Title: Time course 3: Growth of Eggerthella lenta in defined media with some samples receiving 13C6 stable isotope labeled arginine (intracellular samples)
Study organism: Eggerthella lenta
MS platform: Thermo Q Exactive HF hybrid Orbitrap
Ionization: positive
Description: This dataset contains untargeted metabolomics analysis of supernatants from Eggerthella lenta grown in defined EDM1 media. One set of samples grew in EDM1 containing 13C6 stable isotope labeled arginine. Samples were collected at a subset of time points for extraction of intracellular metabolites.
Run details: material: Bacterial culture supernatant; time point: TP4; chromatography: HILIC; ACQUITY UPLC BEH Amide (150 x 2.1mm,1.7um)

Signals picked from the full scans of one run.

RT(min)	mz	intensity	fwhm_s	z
9.47	370.840	7.9e4	13	-
9.47	231.130	6.8e4	6	-
9.47	236.957	5.2e4	6	-
9.47	109.076	4.4e4	12	-
9.47	250.880	4.2e4	8	-
9.48	291.907	1.4e5	13	-
9.48	132.105	4.3e4	4	-
9.49	90.055	4.5e5	11	-
9.49	111.092	2.2e5	28	-
9.49	240.926	7.7e4	19	-
9.49	155.118	5.6e4	12	-
9.49	293.908	4.2e4	8	-
9.50	146.981	4.9e5	21	-
9.50	84.081	1.6e5	19	-
9.50	158.024	1.2e5	4	-
9.50	213.207	9.5e4	7	-
9.50	214.977	9.2e4	6	-
9.50	231.103	8.2e4	44	-
9.50	96.044	6.5e4	7	-
9.50	119.086	6.3e4	4	-
9.50	196.221	6.0e4	8	-
9.51	311.166	2.0e5	3	-
9.51	312.169	7.6e4	3	-
9.51	214.041	6.6e4	3	-
9.52	169.095	3.6e5	3	-
9.52	165.097	2.3e5	3	-
9.52	164.093	1.9e5	3	-
9.52	117.055	6.5e4	3	-
9.52	139.050	4.7e4	45	-
9.53	70.065	3.1e5	7	-
9.53	129.102	2.3e5	4	-
9.53	153.133	2.3e5	3	-
9.53	162.097	1.9e5	2	-
9.53	179.124	1.4e5	3	-
9.53	148.111	1.1e5	7	-
9.53	157.074	1.1e5	2	-
9.53	176.103	1.0e5	3	-
9.53	106.086	8.0e4	8	-
9.53	122.081	7.9e4	3	-
9.53	139.098	7.0e4	3	-
9.53	214.137	6.7e4	5	-
9.53	196.120	5.0e4	4	-
9.54	87.092	6.3e5	8	-
9.54	88.076	2.1e5	16	-
9.54	117.074	1.7e5	5	-
9.54	111.055	6.0e4	22	-
9.54	90.091	4.5e4	4	-
9.55	234.115	6.8e4	115	-
9.56	138.104	5.5e5	5	-
9.56	214.105	4.6e5	14	-
9.57	232.114	6.9e4	17	-
9.58	270.204	4.3e5	4	-
9.58	119.081	3.6e5	3	-
9.58	120.714	1.8e5	3	-
9.58	466.247	9.9e4	3	-
9.58	258.073	7.4e4	6	-
9.58	91.105	7.1e4	5	-
9.58	78.042	6.2e4	8	-
9.59	70.065	7.2e5	5	-
9.59	160.096	6.3e5	8	-
9.59	136.107	4.2e5	4	-
9.59	138.571	3.8e5	3	-
9.59	137.659	3.5e5	2	-
9.59	274.217	3.2e5	4	-
9.59	122.094	2.9e5	4	-
9.59	73.075	2.7e5	4	-
9.59	121.463	2.7e5	2	-
9.59	120.713	2.7e5	4	-
9.59	103.077	2.6e5	4	-
9.59	395.180	2.5e5	3	-
9.59	427.118	2.1e5	4	-
9.59	214.972	2.0e5	4	-
9.59	493.157	1.7e5	6	-
9.59	238.039	1.6e5	5	-
9.59	134.094	1.4e5	5	-
9.59	97.076	1.3e5	5	-
9.59	329.140	1.2e5	5	-
9.59	76.031	1.2e5	3	-
9.59	118.097	9.2e4	5	-
9.59	378.032	7.3e4	6	-
9.59	78.042	7.2e4	5	-
9.60	331.141	9.2e4	8	-
9.60	121.465	7.3e4	6	-
9.60	233.122	5.4e4	5	-
9.60	200.074	5.3e4	37	-
9.61	214.029	2.7e5	10	-
9.61	214.117	1.9e5	10	-
9.61	142.004	1.8e5	5	-
9.61	113.107	7.1e4	22	-
9.61	89.089	6.8e4	4	-
9.61	196.119	6.1e4	3	-
9.61	145.170	5.5e4	15	-
9.62	214.060	1.0e5	4	-
9.62	106.050	5.2e4	4	-
9.62	606.371	5.0e4	10	-
9.63	214.052	8.9e4	6	-
9.63	214.122	8.7e4	26	-
9.66	87.092	5.5e5	13	-
9.66	145.955	1.1e5	10	-
9.66	98.961	9.1e4	7	-
9.66	282.058	8.0e4	4	-
9.66	196.184	6.8e4	4	-
9.67	214.148	3.9e5	36	-
9.67	143.959	2.6e5	9	-
9.67	139.988	2.5e5	9	-
9.67	186.981	2.4e5	13	-
9.67	141.984	7.8e4	11	-
9.67	389.988	5.3e4	7	-
9.67	114.956	5.2e4	10	-
9.67	240.146	4.8e4	2	-
9.68	240.039	7.6e4	7	-
9.68	196.153	7.3e4	7	-
9.68	117.980	4.4e4	3	-
9.69	72.081	5.1e5	2	-
9.69	210.135	4.0e5	3	-
9.69	105.045	2.3e5	62	-
9.69	196.181	1.7e5	9	-
9.69	198.181	1.7e5	11	-
9.69	140.996	1.5e5	16	-
9.69	216.081	1.4e5	11	-
9.69	116.972	9.8e4	8	-
9.69	292.011	9.5e4	7	-
9.69	231.130	7.3e4	5	-
9.69	130.159	6.7e4	14	-
9.69	429.118	6.3e4	5	-
9.69	198.196	5.9e4	5	-
9.69	233.122	5.9e4	9	-
9.69	150.113	4.5e4	47	-
9.70	142.004	2.2e5	55	-
9.70	215.081	1.1e5	5	-
9.70	119.086	7.7e4	25	-
9.70	142.991	7.5e4	7	-
9.70	290.010	6.5e4	11	-
9.70	159.027	5.4e4	9	-
9.70	188.979	4.2e4	12	-
9.71	184.986	6.2e5	13	1
9.71	139.123	2.0e5	27	-
9.71	150.058	1.9e5	13	-
9.71	161.970	6.7e4	8	-
9.71	293.908	5.5e4	10	-
9.71	167.154	5.2e4	21	-
9.71	195.123	4.8e4	8	-
9.72	387.988	7.3e4	8	-
9.72	402.139	6.6e4	4	-
9.72	139.050	4.8e4	55	-
9.73	196.120	6.4e4	7	-
9.75	214.143	2.2e5	4	-
9.75	198.177	2.1e5	4	-
9.75	88.076	2.1e5	5	-
9.75	106.086	1.0e5	20	-
9.77	90.055	4.7e5	11	-
9.77	70.065	2.6e5	7	-
9.77	86.060	1.8e5	11	-
9.77	100.112	1.5e5	118	-
9.77	197.168	9.7e4	6	-
9.77	236.957	7.3e4	15	-
9.77	249.064	4.3e4	7	-
9.78	259.060	8.2e4	4	-
9.78	214.978	8.0e4	5	-
9.78	196.220	6.7e4	20	-
9.78	78.042	6.3e4	16	-
9.78	606.873	4.7e4	13	-
9.80	214.071	4.3e5	17	-
9.80	196.162	3.2e5	28	-
9.80	198.177	2.8e5	4	-
9.80	214.119	1.3e5	9	-
9.80	196.156	9.1e4	7	-
9.80	628.385	4.5e4	15	-
9.80	262.908	4.4e4	4	-
9.81	196.159	2.3e5	114	-
9.81	215.081	1.1e5	20	-
9.81	193.930	1.1e5	15	-
9.81	213.207	8.6e4	8	-
9.81	196.153	6.7e4	9	-
9.81	158.019	5.2e4	15	-
9.81	215.151	4.4e4	17	-
9.82	196.166	4.4e5	6	1
9.82	74.060	1.6e5	16	-
9.82	158.024	1.2e5	6	-
9.82	348.858	8.0e4	9	-
9.82	106.050	5.8e4	6	-
9.82	115.123	5.5e4	29	-
9.82	370.840	5.0e4	9	-
9.82	272.863	4.1e4	7	-
9.83	214.034	3.6e5	4	1
9.83	214.143	1.8e5	4	-
9.83	214.972	1.5e5	11	-
9.83	142.948	1.4e5	12	-
9.83	213.213	1.3e5	11	-
9.84	88.076	1.8e5	2	-
9.85	214.099	6.7e5	4	-
9.85	291.907	1.2e5	12	-
9.85	584.860	4.2e4	15	-
9.86	72.081	7.3e5	2	-
9.86	214.071	3.7e5	8	-
9.86	301.220	1.9e5	5	-
9.86	196.184	5.6e4	7	-
9.87	214.126	9.7e4	10	-
9.87	158.035	4.5e4	6	-
9.88	60.045	3.6e5	3	1
9.89	300.216	1.7e5	5	-
9.90	263.013	4.1e5	4	-
9.90	182.123	2.4e5	4	-
9.90	175.119	2.3e5	3	-
9.90	88.076	2.1e5	4	-
9.90	70.065	2.1e5	5	-
9.90	181.120	1.8e5	4	-
9.90	137.111	1.6e5	3	-
9.90	196.180	1.6e5	13	-
9.90	86.060	1.5e5	3	-
9.90	244.041	1.2e5	3	-
9.90	73.076	7.2e4	45	-
9.90	165.097	7.0e4	4	-
9.90	164.093	6.9e4	4	-
9.90	294.951	6.0e4	3	-
9.90	592.115	5.9e4	3	-
9.90	392.928	5.7e4	3	-
9.90	60.258	5.7e4	4	-
9.90	60.257	5.1e4	4	-
9.91	122.081	6.8e4	15	-
9.91	176.104	4.7e4	17	-
9.94	95.049	4.3e5	19	-
9.94	198.181	1.7e5	13	-
9.94	216.081	1.4e5	19	1
9.94	584.358	7.2e4	8	-
9.94	182.191	6.4e4	26	-
9.94	60.056	6.0e4	21	-
9.94	118.069	4.5e4	17	-
9.94	209.092	4.4e4	7	-
9.95	90.055	4.8e5	10	1
9.95	214.109	4.7e5	8	1
9.95	60.045	4.3e5	4	-
9.95	140.962	8.1e4	39	-
9.95	159.027	6.5e4	8	-
9.95	234.948	5.9e4	6	-
9.95	239.150	4.3e4	13	-
9.96	121.088	4.2e5	5	-
9.96	196.155	9.7e4	10	-
9.96	215.077	4.9e4	7	-
9.96	190.123	4.6e4	20	-
9.97	61.040	1.7e5	28	-
9.97	142.939	9.8e4	7	-
9.97	196.120	6.3e4	16	-
9.97	214.138	6.1e4	5	-
9.98	214.144	2.2e5	3	-
9.98	125.986	8.7e4	14	-
10.00	196.180	1.7e5	9	-
10.00	215.105	1.2e5	6	-
10.00	200.074	6.6e4	20	-
10.00	195.123	5.1e4	19	-
10.00	227.220	4.3e4	10	-
10.01	494.813	7.1e4	20	-
10.01	119.086	6.4e4	9	-
10.01	220.170	5.2e4	37	-
10.01	159.027	5.0e4	11	-
10.02	120.104	6.7e5	61	-
10.02	121.088	4.7e5	3	-
10.02	198.177	2.6e5	18	-
10.02	70.065	2.0e5	4	-
10.02	136.062	1.7e5	32	-
10.02	213.975	5.7e4	29	-
10.02	215.077	5.2e4	2	-
10.03	90.055	5.2e5	29	-
10.03	120.081	3.1e5	78	-
10.03	150.058	1.8e5	18	-
10.03	84.081	1.2e5	14	-
10.03	181.988	4.4e4	19	-
10.03	155.118	4.2e4	96	-
10.04	214.112	2.5e5	7	-
10.04	233.122	6.8e4	27	-
10.04	214.125	5.9e4	3	-
10.04	348.858	5.5e4	23	-
10.06	214.973	1.7e5	4	-
10.06	213.212	1.6e5	3	-
10.08	95.049	4.0e5	9	-
10.08	214.060	1.4e5	12	-
10.08	214.130	1.3e5	9	-
10.08	214.053	1.2e5	10	-
10.08	215.104	1.0e5	5	-
10.08	214.045	7.3e4	14	-
10.08	78.042	6.2e4	7	-
10.09	121.088	4.3e5	5	-
10.09	214.067	3.0e5	3	-
10.09	70.065	2.1e5	3	-
10.09	313.016	1.0e5	9	-
10.09	197.168	9.2e4	12	-
10.09	370.840	5.2e4	23	-
10.10	158.019	5.3e4	3	-
10.11	60.045	4.1e5	6	-
10.11	228.232	4.8e4	34	-
10.12	196.179	1.5e5	14	-
10.13	86.060	1.7e5	4	-
10.13	110.009	1.4e5	27	-
10.13	196.187	7.3e4	8	-
10.13	370.075	4.9e4	3	-
10.14	114.091	3.8e5	98	-
10.14	87.092	3.3e5	8	-
10.14	215.105	1.1e5	9	-
10.14	128.019	9.3e4	23	-
10.15	88.076	2.1e5	15	-
10.15	151.035	2.0e5	27	-
10.15	214.978	1.1e5	4	-
10.15	195.123	5.1e4	19	-
10.17	60.045	3.8e5	5	-
10.17	214.313	4.6e4	4	-
10.17	236.957	4.3e4	19	-
10.17	160.031	4.3e4	42	-
10.18	214.071	3.6e5	5	-
10.18	214.155	5.1e4	3	-
10.18	159.027	5.1e4	5	-
10.18	213.967	4.6e4	16	-
10.20	61.040	1.7e5	9	-
10.22	88.076	2.0e5	4	-
10.22	198.196	6.1e4	9	-
10.23	214.145	3.7e5	4	1
10.23	87.092	3.0e5	3	-
10.23	214.035	2.6e5	3	-
10.23	197.168	1.0e5	21	-
10.23	215.081	8.9e4	9	-
10.23	99.055	5.5e4	6	-
10.24	70.065	2.3e5	10	-
10.24	142.948	1.4e5	27	-
10.24	215.105	1.1e5	7	-
10.24	231.130	6.3e4	7	-
10.24	196.187	4.9e4	6	-
10.24	215.078	4.7e4	7	-
10.25	196.184	6.4e4	8	-
10.25	261.918	4.3e4	13	-
10.26	114.091	3.6e5	8	-
10.26	196.119	6.7e4	11	-
10.26	158.021	5.7e4	6	-
10.28	87.092	2.9e5	4	-
10.28	214.112	2.6e5	12	-
10.28	196.191	4.7e4	2	-
10.29	214.149	3.2e5	12	-
10.29	86.060	2.0e5	10	-
10.29	150.058	1.9e5	27	-
10.29	114.066	1.4e5	90	-
10.29	103.956	8.9e4	25	-
10.29	209.092	4.8e4	16	-
10.31	122.097	1.2e5	42	-
10.31	313.889	5.0e4	19	-
10.32	60.045	4.3e5	3	-
10.32	214.032	4.0e5	36	-
10.32	198.177	2.5e5	8	-
10.32	214.050	1.0e5	9	-
10.32	138.996	7.0e4	10	-
10.32	214.139	7.0e4	5	-
10.32	196.121	6.3e4	9	-
10.32	78.042	5.9e4	5	-
10.32	214.211	5.3e4	5	-
10.32	178.035	4.3e4	53	-
10.32	227.220	4.1e4	7	-
10.34	214.122	1.1e5	4	-
10.35	196.180	1.7e5	16	-
10.35	215.105	1.0e5	6	-
10.35	231.130	5.8e4	5	-
10.37	196.162	2.4e5	21	-
10.37	70.065	2.2e5	5	-
10.37	88.076	2.2e5	16	-
10.37	121.088	1.8e5	5	-
10.38	562.344	8.2e4	14	-
10.38	119.086	7.6e4	20	-
10.39	214.129	6.9e4	8	-
10.39	214.046	5.9e4	12	-
10.39	584.860	4.8e4	9	-
10.39	196.218	4.6e4	7	-
10.39	220.170	4.3e4	13	-
10.40	214.145	3.1e5	9	-
10.40	214.036	1.5e5	5	-
10.40	213.207	1.0e5	14	-
10.40	214.977	1.0e5	13	-
10.41	84.960	6.4e5	5	-
10.41	197.166	5.4e4	5	-
10.42	95.049	5.3e5	21	-
10.42	119.086	7.4e4	5	-
10.42	135.102	6.7e4	19	-
10.42	232.115	5.4e4	6	-
10.43	60.045	4.7e5	9	-
10.43	61.040	1.6e5	14	-
10.44	196.166	3.5e5	5	-
10.44	214.150	2.6e5	7	-
10.44	231.111	1.7e5	6	-
10.44	121.087	1.6e5	13	-
10.44	215.077	6.5e4	5	-
10.44	216.073	5.3e4	7	-
10.46	198.177	2.4e5	8	-
10.46	198.181	1.8e5	13	-
10.47	214.028	2.2e5	5	-
10.47	196.179	1.6e5	23	-
10.47	196.156	9.9e4	23	-
10.47	196.222	6.1e4	16	-
10.48	70.065	2.2e5	7	-
10.49	214.203	7.0e4	20	-
10.49	78.042	6.5e4	10	-
10.49	126.990	5.9e4	20	-
10.51	196.151	5.8e4	7	-
10.52	86.060	2.3e5	11	-
10.52	214.972	2.0e5	10	-
10.52	213.213	1.9e5	10	-
